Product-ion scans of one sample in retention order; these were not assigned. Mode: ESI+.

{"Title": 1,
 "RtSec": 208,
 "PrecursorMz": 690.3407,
 "mass_to_charge": [116.072, 213.125, 214.128, 248.096, 301.126, 311.107, 329.118, 330.124, 347.129, 365.135, 394.182, 424.192, 442.203, 460.212],
 "height": [45, 999, 118, 37, 63, 72, 140, 30, 71, 31, 37, 64, 60, 39]}

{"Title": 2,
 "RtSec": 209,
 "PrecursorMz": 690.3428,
 "mass_to_charge": [213.125, 214.128, 281.096, 283.115, 301.125, 311.107, 326.212, 329.117, 347.132, 394.182, 424.193, 442.205, 460.217, 478.227],
 "height": [999, 121, 34, 36, 60, 56, 40, 167, 61, 39, 52, 56, 53, 36]}

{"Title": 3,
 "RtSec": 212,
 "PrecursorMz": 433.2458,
 "mass_to_charge": [70.067, 116.071, 143.121, 205.015, 225.023, 226.025, 243.034, 245.069, 261.043, 262.046, 263.081, 263.145, 279.054, 413.129],
 "height": [36, 30, 33, 37, 82, 38, 155, 68, 999, 114, 117, 56, 277, 31]}

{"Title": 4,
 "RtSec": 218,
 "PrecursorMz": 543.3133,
 "mass_to_charge": [84.081, 130.087, 147.119, 213.126, 233.081, 337.107, 338.111, 382.314, 445.346, 446.347, 447.356, 463.357, 464.361, 543.312],
 "height": [44, 370, 28, 29, 88, 541, 61, 63, 999, 324, 49, 100, 30, 358]}

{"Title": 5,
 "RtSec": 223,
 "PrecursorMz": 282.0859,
 "mass_to_charge": [77.040, 85.030, 95.050, 105.035, 149.059, 150.067, 150.986, 151.050, 160.990, 179.002, 197.014, 215.025, 233.031, 267.057],
 "height": [67, 80, 106, 871, 309, 54, 83, 59, 142, 387, 526, 999, 56, 95]}

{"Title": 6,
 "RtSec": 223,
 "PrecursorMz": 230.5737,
 "mass_to_charge": [77.040, 95.050, 105.035, 106.038, 119.003, 149.061, 150.064, 160.994, 163.029, 179.003, 197.014, 198.017, 215.025, 216.028],
 "height": [88, 132, 999, 82, 36, 477, 61, 135, 66, 350, 604, 71, 854, 63]}

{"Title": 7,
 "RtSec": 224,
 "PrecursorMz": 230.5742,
 "mass_to_charge": [77.041, 95.050, 105.035, 106.039, 117.002, 149.061, 150.063, 160.993, 163.030, 179.003, 197.014, 198.017, 215.025, 216.028],
 "height": [89, 94, 999, 67, 34, 511, 92, 122, 51, 284, 490, 43, 756, 66]}

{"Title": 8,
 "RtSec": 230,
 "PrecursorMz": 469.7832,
 "mass_to_charge": [89.060, 121.067, 133.087, 144.076, 166.095, 177.114, 196.087, 218.101, 221.142, 233.080, 261.111, 344.176, 348.261, 447.239],
 "height": [606, 173, 999, 209, 137, 464, 157, 249, 141, 211, 678, 253, 152, 187]}

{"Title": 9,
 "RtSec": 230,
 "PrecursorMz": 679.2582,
 "mass_to_charge": [159.092, 213.126, 337.108, 338.113, 365.140, 366.141, 367.147],
 "height": [21, 31, 497, 84, 999, 241, 26]}

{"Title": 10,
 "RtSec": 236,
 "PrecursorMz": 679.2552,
 "mass_to_charge": [337.107, 338.111, 365.139, 366.143, 367.147, 391.090],
 "height": [598, 112, 999, 246, 54, 20]}

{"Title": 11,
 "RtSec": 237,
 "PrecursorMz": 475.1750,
 "mass_to_charge": [271.146, 299.142, 300.145, 301.148, 475.180],
 "height": [105, 999, 170, 27, 25]}

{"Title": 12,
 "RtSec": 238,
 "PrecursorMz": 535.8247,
 "mass_to_charge": [87.048, 89.061, 133.087, 144.077, 149.061, 166.092, 177.115, 215.026, 218.099, 221.142, 251.081, 299.144, 337.108, 520.333],
 "height": [182, 731, 999, 436, 160, 222, 590, 220, 161, 177, 201, 165, 669, 571]}

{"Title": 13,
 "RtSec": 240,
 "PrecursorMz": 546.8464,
 "mass_to_charge": [89.059, 133.088, 233.080, 234.083, 310.162, 337.108, 338.111, 339.117],
 "height": [35, 55, 155, 20, 30, 999, 160, 35]}

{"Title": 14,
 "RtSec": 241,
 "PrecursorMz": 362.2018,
 "mass_to_charge": [93.072, 105.035, 106.038, 109.102, 121.104, 135.082, 149.022, 163.077, 163.148, 164.083, 187.152, 205.162, 215.023, 223.174],
 "height": [75, 999, 52, 42, 92, 57, 67, 774, 99, 98, 81, 55, 54, 51]}

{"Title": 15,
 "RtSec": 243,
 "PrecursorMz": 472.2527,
 "mass_to_charge": [112.112, 130.065, 132.082, 159.093, 160.097, 173.133, 212.129, 225.197, 227.105, 241.137, 261.110, 271.148, 299.141, 300.144],
 "height": [24, 24, 23, 140, 22, 24, 29, 81, 61, 23, 103, 27, 999, 113]}

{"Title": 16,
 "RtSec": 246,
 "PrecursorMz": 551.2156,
 "mass_to_charge": [149.073, 197.076, 213.125, 214.125, 225.071, 233.081, 337.108, 338.111, 339.112, 387.166, 389.204, 469.157, 487.170, 488.168],
 "height": [98, 126, 999, 103, 628, 221, 868, 967, 374, 110, 106, 238, 518, 157]}

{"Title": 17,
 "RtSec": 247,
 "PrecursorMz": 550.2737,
 "mass_to_charge": [183.153, 213.125, 225.070, 233.079, 234.084, 337.108, 338.112, 339.113, 371.221, 450.300, 516.338, 534.345, 547.253, 547.377],
 "height": [23, 120, 111, 130, 32, 999, 338, 55, 41, 38, 37, 74, 26, 25]}

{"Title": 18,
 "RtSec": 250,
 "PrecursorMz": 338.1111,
 "mass_to_charge": [105.034, 151.011, 178.125, 197.013, 215.024, 338.109],
 "height": [390, 161, 222, 193, 406, 999]}

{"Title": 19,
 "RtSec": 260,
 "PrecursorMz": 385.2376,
 "mass_to_charge": [86.098, 105.035, 114.089, 128.108, 129.110, 149.060, 157.106, 160.098, 212.167, 222.154, 240.159, 241.158, 241.193, 273.186],
 "height": [68, 44, 35, 999, 102, 65, 35, 34, 160, 62, 78, 49, 39, 49]}

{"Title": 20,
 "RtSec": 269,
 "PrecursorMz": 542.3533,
 "mass_to_charge": [121.066, 212.077, 213.078, 233.081, 255.118, 283.115, 284.111, 311.112, 333.222, 337.109, 506.328, 524.344, 525.350, 542.353],
 "height": [88, 217, 53, 96, 358, 165, 77, 181, 61, 999, 141, 534, 211, 267]}

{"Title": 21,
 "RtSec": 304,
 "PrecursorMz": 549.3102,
 "mass_to_charge": [233.080, 337.108, 338.110, 339.115, 355.268, 445.209, 463.215, 547.365, 549.311],
 "height": [149, 999, 181, 24, 62, 71, 46, 25, 23]}

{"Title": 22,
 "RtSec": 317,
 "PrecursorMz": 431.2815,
 "mass_to_charge": [121.103, 133.103, 145.102, 149.062, 159.117, 171.102, 173.131, 187.150, 201.128, 355.264, 413.310, 414.315, 429.233, 431.282],
 "height": [67, 98, 78, 111, 124, 59, 60, 59, 61, 168, 335, 73, 57, 999]}

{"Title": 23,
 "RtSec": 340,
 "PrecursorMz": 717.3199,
 "mass_to_charge": [299.142, 300.146, 431.183, 432.182],
 "height": [999, 195, 120, 39]}

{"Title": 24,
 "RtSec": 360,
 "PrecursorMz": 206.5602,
 "mass_to_charge": [77.041, 95.052, 105.035, 106.040, 117.007, 150.986, 160.994, 179.005, 184.009, 197.015, 198.016],
 "height": [173, 130, 999, 125, 70, 189, 247, 692, 59, 828, 92]}

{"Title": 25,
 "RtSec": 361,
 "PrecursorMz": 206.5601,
 "mass_to_charge": [77.040, 95.052, 105.036, 106.038, 117.004, 150.986, 160.993, 168.997, 179.003, 180.011, 197.014, 198.017],
 "height": [165, 147, 999, 34, 58, 132, 175, 107, 471, 42, 767, 37]}

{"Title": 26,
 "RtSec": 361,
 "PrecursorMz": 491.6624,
 "mass_to_charge": [105.035, 149.062, 150.065, 179.004, 197.015, 215.025, 267.057, 285.068, 334.101, 335.104, 371.085, 389.096, 475.112, 476.116],
 "height": [412, 625, 69, 44, 72, 107, 70, 94, 999, 125, 128, 93, 298, 89]}

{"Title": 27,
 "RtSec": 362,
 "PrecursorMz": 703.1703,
 "mass_to_charge": [149.062, 215.026, 267.058, 285.068, 371.086, 389.052, 390.056, 391.049, 407.062, 408.065, 409.060, 410.063, 425.071],
 "height": [96, 32, 32, 46, 26, 170, 37, 49, 999, 206, 302, 46, 27]}

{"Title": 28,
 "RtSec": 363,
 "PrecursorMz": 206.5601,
 "mass_to_charge": [56.968, 77.041, 95.051, 105.036, 106.039, 117.001, 150.986, 151.991, 160.994, 168.998, 179.005, 197.015, 198.021],
 "height": [32, 160, 211, 999, 84, 72, 98, 32, 191, 75, 579, 702, 37]}

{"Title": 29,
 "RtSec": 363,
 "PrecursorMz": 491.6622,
 "mass_to_charge": [105.035, 149.062, 150.065, 179.005, 197.015, 215.026, 267.058, 285.068, 334.101, 335.104, 371.086, 389.096, 475.113, 476.117],
 "height": [438, 671, 59, 46, 75, 126, 66, 94, 999, 114, 132, 93, 298, 85]}

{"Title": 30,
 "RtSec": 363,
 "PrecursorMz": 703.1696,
 "mass_to_charge": [149.062, 215.026, 267.058, 285.068, 371.084, 389.051, 390.053, 391.049, 407.062, 408.065, 409.060, 410.063, 411.057, 425.073],
 "height": [72, 30, 36, 64, 27, 171, 42, 60, 999, 225, 323, 54, 20, 21]}

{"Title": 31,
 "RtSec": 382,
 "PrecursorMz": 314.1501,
 "mass_to_charge": [105.035, 106.038, 149.062, 150.065, 179.005, 215.027],
 "height": [386, 23, 999, 100, 21, 26]}

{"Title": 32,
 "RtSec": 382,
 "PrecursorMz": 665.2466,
 "mass_to_charge": [149.062, 337.036, 337.109, 338.112, 339.118, 351.125, 352.128, 353.131, 389.048, 407.061, 408.057, 409.060],
 "height": [20, 20, 755, 180, 38, 999, 213, 34, 26, 158, 27, 23]}

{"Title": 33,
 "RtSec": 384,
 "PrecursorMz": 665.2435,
 "mass_to_charge": [337.109, 338.112, 351.124, 352.129, 353.202, 407.063, 409.057, 663.439],
 "height": [959, 193, 999, 243, 34, 146, 38, 33]}

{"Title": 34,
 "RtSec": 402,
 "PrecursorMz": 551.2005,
 "mass_to_charge": [105.035, 149.062, 150.065, 163.075, 193.089, 233.082, 337.106, 338.114, 407.058],
 "height": [167, 999, 54, 49, 79, 32, 80, 116, 33]}

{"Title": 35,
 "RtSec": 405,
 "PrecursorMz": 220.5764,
 "mass_to_charge": [77.039, 95.051, 105.037, 106.038, 117.005, 148.992, 150.986, 160.994, 168.998, 179.006, 197.016, 212.983, 215.025, 216.028],
 "height": [48, 140, 887, 76, 37, 44, 274, 168, 119, 323, 508, 40, 999, 51]}

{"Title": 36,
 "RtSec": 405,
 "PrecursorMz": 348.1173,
 "mass_to_charge": [95.050, 105.036, 106.039, 149.063, 160.994, 163.077, 164.080, 165.081, 166.086, 179.005, 197.014, 215.026, 216.034, 345.075],
 "height": [71, 999, 150, 518, 92, 257, 170, 66, 48, 170, 384, 376, 57, 55]}

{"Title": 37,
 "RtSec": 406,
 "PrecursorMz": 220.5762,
 "mass_to_charge": [77.042, 95.051, 105.036, 106.040, 150.987, 160.994, 168.998, 179.004, 180.008, 197.015, 198.021, 212.988, 215.026, 216.032],
 "height": [103, 136, 780, 71, 199, 198, 55, 493, 46, 631, 108, 42, 999, 61]}

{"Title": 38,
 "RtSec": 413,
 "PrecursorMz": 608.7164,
 "mass_to_charge": [89.061, 121.067, 133.088, 144.079, 165.093, 166.094, 177.115, 188.107, 247.211, 291.237, 363.184, 407.207, 451.234, 495.266],
 "height": [528, 395, 999, 406, 218, 270, 579, 261, 540, 210, 202, 459, 513, 275]}

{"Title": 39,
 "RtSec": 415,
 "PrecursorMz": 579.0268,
 "mass_to_charge": [89.062, 121.067, 133.088, 144.080, 166.094, 177.116, 221.143, 247.209, 291.235, 337.112, 366.144, 407.207, 451.237, 495.260],
 "height": [888, 296, 999, 398, 314, 511, 188, 584, 225, 236, 266, 599, 458, 270]}

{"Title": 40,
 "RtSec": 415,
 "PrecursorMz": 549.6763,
 "mass_to_charge": [89.061, 121.067, 133.088, 144.080, 147.081, 165.093, 177.115, 247.209, 291.237, 337.110, 338.112, 407.210, 451.236, 495.267],
 "height": [375, 457, 799, 408, 176, 227, 368, 498, 308, 999, 245, 435, 432, 262]}

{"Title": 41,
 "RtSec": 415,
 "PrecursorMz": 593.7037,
 "mass_to_charge": [89.062, 121.067, 133.089, 144.081, 165.095, 166.094, 177.115, 233.075, 247.207, 277.100, 291.238, 407.210, 451.238, 495.265],
 "height": [681, 357, 999, 481, 352, 211, 523, 204, 580, 297, 221, 344, 530, 279]}

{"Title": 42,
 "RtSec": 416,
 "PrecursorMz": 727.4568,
 "mass_to_charge": [89.062, 121.067, 133.089, 144.080, 166.094, 177.115, 247.210, 291.238, 407.210, 451.238, 724.439, 724.943, 725.450, 727.448],
 "height": [72, 39, 121, 42, 50, 78, 86, 72, 31, 44, 50, 68, 33, 999]}

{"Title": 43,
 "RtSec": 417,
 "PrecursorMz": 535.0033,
 "mass_to_charge": [89.061, 121.068, 133.088, 165.096, 166.092, 177.113, 247.210, 251.084, 291.234, 337.209, 407.212, 451.235, 495.260, 533.304],
 "height": [999, 791, 741, 310, 244, 673, 596, 557, 309, 286, 587, 517, 719, 331]}

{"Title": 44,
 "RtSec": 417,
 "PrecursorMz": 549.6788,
 "mass_to_charge": [89.062, 121.068, 133.088, 149.063, 177.115, 233.082, 247.211, 337.110, 337.211, 338.116, 407.212, 451.240, 475.225, 495.268],
 "height": [291, 323, 398, 127, 240, 137, 263, 999, 114, 287, 149, 238, 138, 109]}

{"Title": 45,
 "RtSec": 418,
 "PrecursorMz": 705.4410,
 "mass_to_charge": [89.063, 121.067, 133.090, 144.081, 166.095, 177.117, 247.212, 291.238, 365.143, 407.212, 451.238, 702.430, 702.934, 705.439],
 "height": [70, 34, 101, 49, 36, 45, 69, 47, 191, 33, 33, 73, 47, 999]}

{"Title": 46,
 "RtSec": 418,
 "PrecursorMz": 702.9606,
 "mass_to_charge": [89.063, 121.068, 133.089, 144.081, 165.095, 166.095, 177.116, 221.144, 247.211, 291.236, 365.144, 407.068, 407.213, 451.239],
 "height": [511, 285, 999, 364, 200, 267, 447, 160, 702, 408, 704, 198, 260, 218]}

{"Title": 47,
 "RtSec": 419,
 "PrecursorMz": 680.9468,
 "mass_to_charge": [89.062, 121.068, 133.089, 144.081, 166.095, 177.116, 247.212, 291.240, 337.112, 338.115, 365.145, 366.148, 407.212, 451.240],
 "height": [81, 39, 173, 67, 45, 83, 128, 93, 448, 84, 999, 212, 55, 39]}

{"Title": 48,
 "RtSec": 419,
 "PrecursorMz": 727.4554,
 "mass_to_charge": [89.063, 121.068, 133.090, 144.081, 166.095, 177.117, 247.211, 291.238, 407.216, 451.238, 724.443, 724.947, 725.450, 727.453],
 "height": [62, 43, 91, 58, 63, 74, 72, 44, 38, 42, 89, 60, 52, 999]}

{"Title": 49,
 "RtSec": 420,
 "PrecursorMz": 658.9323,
 "mass_to_charge": [89.062, 121.068, 133.089, 144.080, 147.085, 166.094, 177.116, 188.106, 221.142, 247.211, 291.239, 407.213, 451.241, 495.266],
 "height": [645, 249, 999, 348, 233, 244, 501, 171, 165, 618, 401, 263, 283, 167]}

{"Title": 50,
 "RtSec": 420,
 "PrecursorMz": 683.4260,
 "mass_to_charge": [89.063, 133.089, 144.079, 177.115, 247.211, 291.238, 337.110, 338.115, 365.144, 366.147, 407.211, 680.416, 680.915, 683.424],
 "height": [41, 86, 42, 47, 72, 49, 79, 112, 205, 211, 39, 94, 54, 999]}

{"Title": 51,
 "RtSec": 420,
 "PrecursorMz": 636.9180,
 "mass_to_charge": [89.063, 121.069, 133.089, 144.081, 165.095, 166.095, 177.117, 247.211, 248.214, 291.238, 337.111, 407.216, 451.238, 495.267],
 "height": [639, 368, 999, 476, 281, 392, 675, 707, 182, 526, 206, 268, 291, 237]}

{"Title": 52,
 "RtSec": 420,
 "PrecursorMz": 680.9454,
 "mass_to_charge": [89.062, 121.069, 133.090, 144.080, 166.094, 177.116, 247.211, 291.239, 337.112, 338.115, 365.064, 365.144, 366.149, 367.150],
 "height": [48, 37, 80, 38, 26, 38, 50, 31, 481, 100, 21, 999, 215, 34]}

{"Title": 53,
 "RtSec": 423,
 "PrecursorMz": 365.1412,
 "mass_to_charge": [105.036, 149.024, 149.062, 179.004, 215.024, 243.104, 365.140],
 "height": [121, 50, 40, 67, 57, 65, 999]}

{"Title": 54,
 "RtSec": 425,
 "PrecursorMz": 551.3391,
 "mass_to_charge": [89.062, 121.069, 133.089, 144.079, 177.114, 215.024, 247.210, 261.229, 337.105, 338.111, 548.329, 548.830, 549.328, 551.338],
 "height": [82, 69, 124, 68, 134, 78, 85, 51, 122, 139, 173, 130, 58, 999]}

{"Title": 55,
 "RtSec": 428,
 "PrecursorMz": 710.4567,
 "mass_to_charge": [89.062, 133.088, 144.082, 166.093, 177.114, 333.193, 337.110, 365.142, 366.143, 377.219, 707.443, 707.503, 708.502, 710.455],
 "height": [80, 186, 50, 65, 73, 43, 44, 440, 126, 49, 68, 123, 88, 999]}

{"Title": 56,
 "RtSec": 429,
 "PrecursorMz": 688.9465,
 "mass_to_charge": [89.062, 133.089, 144.079, 166.092, 177.115, 188.108, 289.165, 333.194, 337.111, 377.219, 407.062, 685.439, 685.931, 688.943],
 "height": [90, 119, 72, 77, 74, 51, 36, 55, 29, 35, 29, 67, 56, 999]}

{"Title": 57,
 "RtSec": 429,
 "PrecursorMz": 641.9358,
 "mass_to_charge": [89.062, 133.088, 144.079, 166.092, 177.115, 221.142, 289.166, 333.198, 339.229, 357.237, 375.247, 639.414, 639.896, 640.416],
 "height": [603, 999, 229, 218, 617, 214, 201, 268, 368, 825, 394, 741, 196, 355]}

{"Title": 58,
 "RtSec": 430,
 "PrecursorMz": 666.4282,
 "mass_to_charge": [89.060, 133.088, 144.080, 166.094, 177.115, 261.222, 337.110, 337.192, 355.197, 365.141, 663.473, 663.919, 664.479, 666.427],
 "height": [74, 106, 63, 49, 95, 48, 89, 60, 85, 224, 493, 75, 152, 999]}

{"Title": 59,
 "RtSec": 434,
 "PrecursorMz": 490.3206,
 "mass_to_charge": [89.062, 133.088, 144.080, 177.113, 221.144, 251.083, 333.191, 487.309, 487.367, 487.813, 488.266, 488.330, 488.374, 490.319],
 "height": [46, 89, 36, 42, 51, 31, 52, 201, 573, 163, 31, 92, 228, 999]}

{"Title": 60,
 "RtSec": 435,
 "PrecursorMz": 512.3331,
 "mass_to_charge": [89.061, 133.087, 144.082, 149.063, 177.114, 233.077, 333.195, 334.104, 339.221, 475.316, 509.322, 509.823, 510.329, 512.334],
 "height": [140, 155, 51, 156, 124, 44, 58, 41, 47, 44, 310, 152, 118, 999]}

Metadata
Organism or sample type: Homo sapiens
Mass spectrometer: maXis
Preparation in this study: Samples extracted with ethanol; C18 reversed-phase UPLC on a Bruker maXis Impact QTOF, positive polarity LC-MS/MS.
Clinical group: healthy late preterm infant
Method: C18 RP-UPLC maXis Impact positive mode
Material: feces
